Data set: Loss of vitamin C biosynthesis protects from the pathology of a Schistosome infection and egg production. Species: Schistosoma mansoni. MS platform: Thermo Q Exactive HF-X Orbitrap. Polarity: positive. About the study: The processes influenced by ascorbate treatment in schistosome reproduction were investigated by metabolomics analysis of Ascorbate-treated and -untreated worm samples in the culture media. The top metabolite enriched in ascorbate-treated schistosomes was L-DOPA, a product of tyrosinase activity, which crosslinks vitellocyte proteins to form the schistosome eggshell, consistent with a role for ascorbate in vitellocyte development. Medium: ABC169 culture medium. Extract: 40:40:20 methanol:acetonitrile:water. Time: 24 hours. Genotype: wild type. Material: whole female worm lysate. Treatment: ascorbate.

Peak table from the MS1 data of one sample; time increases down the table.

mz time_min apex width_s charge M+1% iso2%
1035.115 9.04 1.2e5 9 - - -
127.123 9.04 8.8e4 33 - - -
202.107 9.04 8.4e4 21 - - -
473.147 9.04 7.2e4 15 - - -
442.964 9.04 5.0e4 16 - - -
684.253 9.06 5.4e5 23 1 32 12
212.100 9.06 3.6e5 34 - - -
451.165 9.06 2.6e5 10 - - -
212.088 9.06 1.9e5 16 - - -
231.026 9.06 1.4e5 10 - - -
950.818 9.06 1.1e5 16 - - -
391.283 9.06 5.7e4 16 - - -
963.160 9.08 1.9e5 18 - - -
193.133 9.08 1.1e5 23 - - -
811.602 9.08 1.0e5 38 - - -
319.160 9.08 9.3e4 14 - - -
117.102 9.08 8.7e4 89 - - -
116.073 9.08 7.6e4 10 - - -
963.667 9.08 7.5e4 9 - - -
257.149 9.08 7.2e4 8 - - -
87.044 9.08 6.0e4 10 - - -
160.060 9.10 2.7e5 21 - - -
502.372 9.10 1.2e5 48 - - -
370.294 9.10 1.0e5 25 - - -
108.044 9.10 8.0e4 14 - - -
89.079 9.10 8.0e4 15 - - -
751.085 9.10 5.9e4 5 - - -
105.070 9.10 4.6e4 13 - - -
97.028 9.12 1.4e6 24 - - -
962.963 9.12 2.0e5 18 - - -
248.052 9.12 1.7e5 14 - - -
362.129 9.12 1.7e5 14 - - -
547.982 9.12 1.5e5 10 - - -
875.785 9.12 1.4e5 13 - - -
157.097 9.12 1.0e5 40 - - -
488.001 9.12 8.8e4 13 - - -
155.081 9.12 8.6e4 24 - - -
139.050 9.12 7.9e4 49 - - -
116.094 9.12 6.5e4 51 - - -
645.958 9.12 6.4e4 11 - - -
263.087 9.12 6.1e4 13 - - -
291.129 9.14 6.7e5 10 1 10 -
491.031 9.14 4.7e5 10 - - -
134.117 9.14 4.2e5 39 - - -
253.008 9.14 2.1e5 10 - - -
212.152 9.14 2.0e5 22 - - -
383.216 9.14 1.5e5 55 - - -
397.144 9.14 1.5e5 15 - - -
146.027 9.14 1.2e5 16 - - -
761.585 9.14 8.6e4 22 - - -
309.165 9.14 8.4e4 22 - - -
788.613 9.14 8.0e4 22 - - -
212.112 9.14 7.3e4 30 - - -
450.004 9.14 6.6e4 14 - - -
199.107 9.14 6.0e4 14 - - -
151.086 9.14 5.0e4 8 - - -
855.064 9.16 1.2e6 10 1 25 9
192.032 9.16 4.7e5 13 - - -
639.122 9.16 4.5e5 11 1 24 -
349.053 9.16 4.1e5 17 - - -
963.262 9.16 3.8e5 5 - - -
140.010 9.16 1.7e5 17 - - -
228.195 9.16 1.5e5 14 - - -
510.026 9.16 1.3e5 6 - - -
107.009 9.16 9.1e4 17 - - -
875.329 9.16 8.7e4 15 - - -
786.598 9.16 8.3e4 26 - - -
567.968 9.16 6.7e4 13 - - -
218.984 9.16 6.5e4 9 - - -
838.629 9.16 5.8e4 19 - - -
637.304 9.16 5.4e4 19 - - -
154.044 9.16 4.6e4 10 - - -
214.090 9.17 9.0e5 26 1 9 -
74.060 9.17 7.6e5 47 - - -
98.984 9.17 6.8e5 29 - - -
137.045 9.17 4.0e5 13 - - -
107.008 9.17 1.8e5 11 - - -
225.395 9.17 1.5e5 23 - - -
710.047 9.17 1.5e5 10 - - -
893.021 9.17 1.4e5 9 - - -
227.158 9.17 1.2e5 36 - - -
688.064 9.17 1.2e5 5 - - -
834.597 9.17 9.8e4 34 - - -
663.451 9.17 9.7e4 7 - - -
112.075 9.17 9.0e4 36 - - -
183.061 9.17 8.0e4 40 - - -
123.080 9.17 7.4e4 23 - - -
493.029 9.17 7.2e4 8 - - -
166.052 9.17 7.1e4 11 - - -
211.107 9.17 7.0e4 18 - - -
309.088 9.17 5.2e4 11 - - -
465.991 9.19 7.8e5 19 1 16 9
877.046 9.19 2.9e5 10 1 31 -
875.876 9.19 2.9e5 7 - - -
278.063 9.19 2.6e5 16 - - -
875.606 9.19 2.3e5 9 - - -
506.012 9.19 2.1e5 14 - - -
951.046 9.19 1.4e5 7 - - -
492.032 9.19 1.2e5 18 - - -
272.017 9.19 9.7e4 74 - - -
